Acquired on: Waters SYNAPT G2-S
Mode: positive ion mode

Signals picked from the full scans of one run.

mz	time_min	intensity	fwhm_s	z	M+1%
774.613	15.71	6.4e2	15	-	-
819.727	15.71	6.3e2	17	-	-
210.991	15.77	6.4e2	66	-	-
775.600	15.82	6.7e2	98	-	-
563.073	15.82	6.7e2	91	-	-
792.689	15.82	6.6e2	29	-	-
223.027	15.82	6.2e2	120	-	-
651.141	15.82	6.1e2	99	-	-
840.708	15.82	4.9e2	17	-	-
192.980	15.90	7.0e2	94	-	-
785.657	15.90	4.9e2	34	-	-
266.020	15.90	4.0e2	49	-	-
695.593	15.96	5.7e2	44	-	-
413.263	15.96	5.6e2	106	-	-
665.456	15.96	5.4e2	29	-	-
457.270	15.96	4.8e2	66	-	-
269.978	16.10	6.0e2	66	-	-
225.042	16.10	5.8e2	71	-	-
844.736	16.10	4.9e2	41	-	-
506.105	16.19	6.0e2	82	-	-
290.015	16.19	5.3e2	91	-	-
570.595	16.19	4.8e2	37	-	-
711.202	16.24	5.8e2	44	-	-
149.045	16.30	6.5e2	230	-	-
841.650	16.38	6.4e2	25	-	-
565.563	16.38	6.0e2	34	-	-
373.100	16.38	5.6e2	44	-	-
402.981	16.38	5.5e2	41	-	-
250.180	16.38	5.4e2	79	-	-
284.294	16.44	6.2e2	279	-	-
817.644	16.44	6.1e2	42	-	-
635.590	16.44	3.3e2	24	-	-
215.127	16.52	3.8e2	37	-	-
652.403	16.58	5.6e2	46	-	-
792.674	16.58	5.5e2	29	-	-
540.445	16.58	5.0e2	69	-	-
250.190	16.58	4.3e2	29	-	-
766.692	16.58	4.0e2	29	-	-
282.207	16.58	3.8e2	34	-	-
279.206	16.66	6.8e2	164	-	-
